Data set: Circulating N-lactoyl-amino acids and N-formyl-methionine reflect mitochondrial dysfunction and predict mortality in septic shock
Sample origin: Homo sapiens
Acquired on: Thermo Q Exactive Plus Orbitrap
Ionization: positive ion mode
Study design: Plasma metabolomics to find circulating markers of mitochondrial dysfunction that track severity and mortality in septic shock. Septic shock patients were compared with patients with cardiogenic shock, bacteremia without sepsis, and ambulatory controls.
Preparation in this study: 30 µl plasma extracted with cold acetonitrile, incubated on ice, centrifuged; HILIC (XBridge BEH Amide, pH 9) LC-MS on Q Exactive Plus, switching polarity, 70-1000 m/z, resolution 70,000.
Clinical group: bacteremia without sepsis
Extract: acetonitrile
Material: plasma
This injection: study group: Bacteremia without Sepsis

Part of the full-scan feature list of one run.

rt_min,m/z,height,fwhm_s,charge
1.62,592.470,2.2e5,6,-
1.62,300.134,2.1e5,19,-
1.62,345.108,1.8e5,6,-
1.62,717.559,1.7e5,9,-
1.62,236.071,1.4e5,5,-
1.62,221.092,1.4e5,18,-
1.64,517.331,8.6e5,6,-
1.64,500.304,7.5e5,5,-
1.64,464.283,6.9e5,6,1
1.64,316.111,5.0e5,7,-
1.64,394.295,4.0e5,5,-
1.64,818.637,3.8e5,18,1
1.64,396.311,3.6e5,5,-
1.64,152.128,3.0e5,6,-
1.64,842.637,2.0e5,10,-
1.64,222.054,1.9e5,7,-
1.64,594.485,1.6e5,5,-
1.66,550.387,9.0e5,6,-
1.66,572.371,6.7e5,5,-
1.66,179.128,4.5e5,7,-
1.66,330.246,4.1e5,6,-
1.66,365.232,2.7e5,5,-
1.66,466.329,2.2e5,6,-
1.66,844.653,2.1e5,19,1
1.66,216.159,1.2e5,9,-
1.66,251.057,9.4e4,7,-
1.68,582.423,4.2e5,7,-
1.68,566.322,3.0e5,5,-
1.68,358.295,2.1e5,6,-
1.68,156.102,1.2e5,19,-
1.70,580.409,6.3e5,6,-
1.70,242.154,5.4e5,3,-
1.70,510.393,5.4e5,5,1
1.70,356.279,4.8e5,8,-
1.70,543.129,4.6e5,3,-
1.70,438.298,3.6e5,5,-
1.70,504.342,2.7e5,7,-
1.70,130.587,2.2e5,3,-
1.70,780.455,1.9e5,5,-
1.72,528.309,1.1e6,5,1
1.72,80.049,8.6e5,25,-
1.72,104.107,7.8e5,6,-
1.72,508.340,7.4e5,5,-
1.72,504.310,7.3e5,6,-
1.72,578.392,6.9e5,6,-
1.72,124.083,5.0e5,5,-
1.72,302.215,3.7e5,5,-
1.72,478.330,3.6e5,5,-
1.72,366.264,2.9e5,5,-
1.72,545.126,2.8e5,5,-
1.72,350.071,2.2e5,5,-
1.72,130.083,1.8e5,5,-
1.72,104.105,1.7e5,10,-
1.74,416.316,1.0e6,6,1
1.74,558.295,1.8e5,6,-
1.74,997.623,1.4e5,4,-
1.74,442.352,1.1e5,7,-
1.76,500.276,5.0e5,6,-
1.76,340.248,2.1e5,9,-
1.76,330.264,1.5e5,6,-
1.76,516.306,1.4e5,5,-
1.76,184.060,7.3e4,5,-
1.77,175.087,7.7e5,31,-
1.77,973.625,1.2e5,5,-
1.77,177.093,1.1e5,7,-
1.77,414.321,1.1e5,8,-
1.77,317.115,6.9e4,5,-
1.77,771.607,5.5e4,6,-
1.79,153.078,4.9e5,13,-
1.79,138.055,4.3e5,12,-
1.79,347.070,2.1e5,5,-
1.79,195.113,1.6e5,8,-
1.79,132.102,1.0e5,15,-
1.79,350.095,9.8e4,6,-
1.79,799.668,8.5e4,29,-
1.79,154.086,8.5e4,11,-
1.79,102.055,8.5e4,12,-
1.79,132.044,6.5e4,13,-
1.79,898.783,6.4e4,26,-
1.79,168.066,6.1e4,8,-
1.79,139.988,5.7e4,19,-
1.81,452.277,2.7e5,7,-
1.81,369.069,2.2e5,9,-
1.81,347.065,2.1e5,7,-
1.81,200.997,2.1e5,54,-
1.81,425.345,2.1e5,6,-
1.81,476.277,2.0e5,7,-
1.81,347.109,1.9e5,6,-
1.81,98.060,1.6e5,11,-
1.81,144.102,1.6e5,9,-
1.81,385.043,1.4e5,8,-
1.81,78.173,1.4e5,7,-
1.81,175.034,1.2e5,11,-
1.81,589.302,9.2e4,19,-
1.81,690.562,9.0e4,11,-
1.81,442.210,8.6e4,8,-
1.81,101.017,8.5e4,25,-
1.81,157.076,8.5e4,15,-
1.81,153.127,8.1e4,8,-
1.81,592.320,7.5e4,6,-
1.81,170.071,7.3e4,17,-
1.81,674.531,7.3e4,5,-
1.81,116.107,5.8e4,84,-
1.81,149.071,5.8e4,24,-
1.81,490.290,5.3e4,5,-
1.81,95.086,5.0e4,7,-
1.81,329.005,4.9e4,47,-
1.83,218.092,9.6e5,14,1
1.83,230.085,7.9e5,8,1
1.83,398.326,5.7e5,7,1
1.83,500.304,4.0e5,7,1
1.83,517.331,3.9e5,8,-
1.83,464.283,3.5e5,10,-
1.83,298.155,2.8e5,11,-
1.83,145.076,2.2e5,13,-
1.83,285.124,2.1e5,26,-
1.83,178.099,2.0e5,8,-
1.83,482.295,1.8e5,11,-
1.83,647.511,1.0e5,4,-
1.83,358.277,8.7e4,6,-
1.83,422.326,8.5e4,9,-
1.83,180.102,7.8e4,20,-
1.83,725.556,7.5e4,17,-
1.83,846.666,7.5e4,9,-
1.83,85.040,7.4e4,39,-
1.83,182.069,6.7e4,8,-
1.83,849.772,6.3e4,19,-
1.83,155.107,5.6e4,8,-
1.85,199.001,5.3e5,56,-
1.85,372.311,3.9e5,11,-
1.85,158.060,1.3e5,43,-
1.85,498.108,1.1e5,8,-
1.85,166.032,1.0e5,16,-
1.85,332.262,8.6e4,11,-
1.85,109.101,7.2e4,19,-
1.85,199.180,6.9e4,93,-
1.85,873.772,6.3e4,29,-
1.85,207.068,6.0e4,8,-
1.85,915.811,5.7e4,16,-
1.85,85.028,5.7e4,9,-
1.85,169.097,4.7e4,10,-
1.85,118.068,4.4e4,13,-
1.87,126.012,3.1e5,13,-
1.87,874.785,2.5e5,36,-
1.87,192.160,2.5e5,11,-
1.87,86.060,1.7e5,12,-
1.87,227.060,1.0e5,11,-
1.87,157.975,9.8e4,29,-
1.87,225.999,8.8e4,13,-
1.87,198.033,6.5e4,11,-
1.89,213.098,5.8e5,13,1
1.89,173.071,1.9e5,33,-
1.89,900.800,1.4e5,25,1
1.89,303.123,1.2e5,11,-
1.89,357.279,7.9e4,20,-
1.91,102.091,4.4e5,22,-
1.91,178.090,2.4e5,12,-
1.91,876.800,2.2e5,43,1
1.91,246.068,2.1e5,12,-
1.91,496.370,1.4e5,10,-
1.91,187.144,1.1e5,11,-
1.91,267.052,1.1e5,11,-
1.91,337.142,8.4e4,46,-
1.91,305.157,8.4e4,16,-
1.91,484.221,8.0e4,33,-
1.91,185.103,7.8e4,14,-
1.91,208.057,6.8e4,18,-
1.91,97.040,6.6e4,46,-
1.91,188.128,5.9e4,7,-
1.91,134.117,4.7e4,25,-
1.91,190.090,4.0e4,6,-
1.93,256.175,3.2e5,13,-
1.93,328.233,2.2e5,12,-
1.93,875.789,1.6e5,31,-
1.93,460.311,1.5e5,17,-
1.93,89.060,1.4e5,6,-
1.93,602.393,9.4e4,11,-
1.93,313.154,8.8e4,12,-
1.93,872.769,8.6e4,25,-
1.93,224.061,8.3e4,12,-
1.93,549.374,6.5e4,8,-
1.93,200.004,6.0e4,29,-
1.93,142.086,5.8e4,14,-
1.93,559.298,5.8e4,10,-
1.93,139.087,5.7e4,25,-
1.93,394.213,5.3e4,13,-
1.95,225.069,9.5e5,16,1
1.95,372.259,4.4e5,16,1
1.95,126.091,4.4e5,4,-
1.95,270.127,2.1e5,12,-
1.95,365.157,2.1e5,14,1
1.95,283.122,1.9e5,12,-
1.95,240.180,8.4e4,11,-
1.95,184.170,7.1e4,7,-
1.95,148.039,6.7e4,46,-
1.95,132.068,6.7e4,14,-
1.95,582.295,5.3e4,6,-
1.97,118.086,1.1e6,35,-
1.97,239.149,8.8e5,13,1
1.97,371.227,7.1e5,16,1
1.97,195.123,6.5e5,12,1
1.97,223.054,4.9e5,17,-
1.97,416.285,3.0e5,16,1
1.97,566.321,2.3e5,30,1
1.97,560.311,1.8e5,13,1
1.97,415.254,1.8e5,17,-
1.97,902.816,1.7e5,28,1
1.97,848.769,1.2e5,29,-
1.97,161.018,9.7e4,10,-
1.97,298.097,8.5e4,16,-
1.97,497.236,6.9e4,16,-
1.97,289.248,6.7e4,20,-
1.97,410.187,6.4e4,5,-
1.97,481.262,6.3e4,12,-
1.97,917.825,5.1e4,12,-
1.97,583.427,5.0e4,6,-
1.99,133.086,9.3e4,14,-
1.99,155.070,7.4e4,16,-
1.99,185.136,7.0e4,8,-
1.99,174.112,6.9e4,24,-
1.99,197.001,5.1e4,31,-
1.99,85.028,4.4e4,18,-
2.01,227.175,9.4e4,14,-
2.01,284.207,7.5e4,10,-
2.01,391.262,7.1e4,16,-
2.03,409.183,2.7e5,16,-
2.03,89.060,1.7e5,6,-
2.03,453.209,1.5e5,16,-
2.03,81.045,1.3e5,99,-
2.03,627.534,9.4e4,8,-
2.03,344.206,9.2e4,14,-
2.03,92.037,7.4e4,60,-
2.03,119.090,6.8e4,19,-
2.03,304.230,6.2e4,16,-
2.03,478.197,5.3e4,12,-
2.03,89.071,3.6e4,6,-
2.05,126.091,1.0e6,12,1
2.05,243.182,4.6e5,13,1
2.05,393.209,2.6e5,17,-
2.05,349.183,2.2e5,16,1
2.05,143.118,1.8e5,12,-
2.05,168.123,1.6e5,10,-
2.05,904.590,1.5e5,11,1
2.05,437.235,1.1e5,16,-
2.05,318.133,9.1e4,23,-
2.05,223.084,8.5e4,10,-
2.05,147.055,7.0e4,44,-
2.05,414.336,5.8e4,18,-
2.05,224.057,5.6e4,12,-
2.07,212.118,6.0e5,20,1
2.07,564.358,5.3e5,20,1
2.07,151.096,5.0e5,12,1
2.07,125.107,3.6e5,13,-
2.07,207.110,3.3e5,13,-
2.07,230.186,2.6e5,13,-
2.07,186.126,1.4e5,11,-
2.07,582.245,1.2e5,39,-
2.07,780.455,9.7e4,14,-
2.07,459.280,9.5e4,12,-
2.07,239.048,7.4e4,18,-
2.07,196.154,6.4e4,11,-
2.07,199.108,5.5e4,12,-
2.07,129.052,5.3e4,8,-
2.07,358.295,5.2e4,11,-
2.09,243.055,7.3e5,33,1
2.09,163.086,3.2e5,13,-
2.09,658.287,1.0e5,24,-
2.09,185.137,1.0e5,8,-
2.09,239.077,8.2e4,14,-
2.09,165.066,6.6e4,11,-
2.09,73.076,6.1e4,18,-
2.09,280.264,4.7e4,31,-
2.11,244.191,2.6e5,22,1
2.11,226.180,2.1e5,23,-
2.11,608.385,1.6e5,22,-
2.11,261.065,1.5e5,37,-
2.11,332.106,1.0e5,16,-
2.11,173.078,9.5e4,10,-
2.11,880.590,8.9e4,10,-
2.11,134.060,8.3e4,8,-
2.11,173.128,7.9e4,12,-
2.11,84.508,7.1e4,7,-
2.11,182.081,4.2e4,18,-
2.13,271.242,7.6e4,29,-
2.13,205.086,7.2e4,35,-
2.13,500.351,6.9e4,25,-
2.13,392.288,6.5e4,46,-
2.13,280.095,5.0e4,18,-
2.13,140.011,4.0e4,14,-
2.15,496.370,3.8e5,7,1
2.15,481.348,1.5e5,14,-
2.15,301.118,1.0e5,23,-
2.15,549.375,8.7e4,12,-
2.15,597.287,8.7e4,51,-
2.15,410.326,8.1e4,31,-
2.15,878.810,6.9e4,40,-
2.15,124.897,6.2e4,18,-
2.15,603.534,5.9e4,12,-
2.15,652.410,4.6e4,10,-
2.17,258.112,1.1e6,25,1
2.17,104.071,5.8e5,10,-
2.17,80.049,5.0e5,7,1
2.17,307.201,3.4e5,19,1
2.17,195.113,3.0e5,14,-
2.17,550.387,2.4e5,28,1
2.17,340.248,2.2e5,23,-
2.17,225.061,2.1e5,11,-
2.17,428.069,1.7e5,19,-
2.17,572.370,1.5e5,26,-
2.17,352.165,1.1e5,19,-
2.17,850.783,6.8e4,40,-
2.17,168.076,6.5e4,13,-
2.17,376.096,6.5e4,28,-
2.17,536.371,5.7e4,19,-
2.17,478.196,5.6e4,7,-
2.17,159.970,4.7e4,7,-
2.17,659.290,4.6e4,14,-
2.17,600.331,4.4e4,7,-
2.17,329.076,3.8e4,11,-
2.19,123.047,1.1e5,10,-
2.19,122.096,7.7e4,25,-
2.19,495.976,6.0e4,10,-
2.19,128.071,5.1e4,13,-
2.21,153.066,1.1e6,14,1
2.21,72.081,2.4e5,6,-
2.21,86.096,2.2e5,8,-
2.21,365.254,9.1e4,17,-
2.21,222.149,6.0e4,18,-
2.21,293.162,5.3e4,14,-
2.21,598.315,4.4e4,19,-
2.23,177.066,6.1e5,22,1
2.23,508.340,2.7e5,24,1
2.23,571.358,2.1e5,26,-
2.23,548.368,1.9e5,8,-
2.23,272.178,1.9e5,13,-
2.23,543.129,1.8e5,28,-
2.23,164.074,1.8e5,11,-
2.23,574.317,1.3e5,24,-
2.23,350.071,1.2e5,23,-
2.23,484.092,1.1e5,18,-
2.23,496.707,9.2e4,23,-
2.23,205.122,8.4e4,18,-
2.23,113.071,7.8e4,26,-
2.23,502.329,7.1e4,24,-
2.23,93.021,7.0e4,32,-
2.23,504.344,6.6e4,21,-
2.23,530.322,5.9e4,22,-
2.23,181.170,5.9e4,16,-
2.23,220.060,5.0e4,7,-
2.23,479.325,4.7e4,6,-
2.23,71.072,4.2e4,17,-
2.23,788.669,4.0e4,12,-
2.23,503.334,3.9e4,10,-
2.23,818.636,3.5e4,17,-
2.25,482.324,1.1e6,23,1
2.25,526.292,7.8e5,25,-
2.25,510.355,6.8e5,25,1
2.25,508.376,6.0e5,24,1
2.25,130.159,5.9e5,12,1
2.25,543.326,5.6e5,32,-
2.25,169.097,5.1e5,18,1
2.25,80.049,4.5e5,5,-
2.25,167.073,4.1e5,13,-
2.25,90.091,3.8e5,18,-
2.25,469.312,3.5e5,27,1
2.25,272.200,2.1e5,14,1
2.25,486.237,1.9e5,16,1
2.25,582.424,1.8e5,10,1
2.25,175.050,1.5e5,22,-
2.25,545.126,1.3e5,29,-
2.25,495.966,9.4e4,14,2
2.25,484.312,8.9e4,22,-
2.25,438.297,8.2e4,28,-
2.25,505.312,7.9e4,28,-
2.25,352.068,7.0e4,18,-
2.25,178.035,6.1e4,29,-
2.25,130.587,5.6e4,18,-
2.25,162.076,4.8e4,21,-
2.25,456.299,3.6e4,22,-
2.25,71.073,3.4e4,8,-
2.27,240.159,6.7e5,19,1
2.27,503.296,6.4e5,24,-
2.27,328.248,6.2e5,28,1
2.27,313.143,3.2e5,110,-
2.27,72.081,2.6e5,23,-
2.27,500.087,1.1e5,22,-
2.27,502.103,1.0e5,13,-
2.27,529.114,9.0e4,30,-
2.27,486.089,8.5e4,14,-
2.27,176.058,8.0e4,21,-
2.27,339.134,7.5e4,16,-
2.27,309.026,7.3e4,21,-
2.27,484.365,5.9e4,18,-
2.27,243.134,5.5e4,29,-
2.27,975.638,5.4e4,12,-
2.27,85.028,5.3e4,23,-
2.27,582.296,5.3e4,5,-
2.27,213.160,5.1e4,12,-
2.27,115.050,4.9e4,25,-
2.27,511.394,4.8e4,11,-
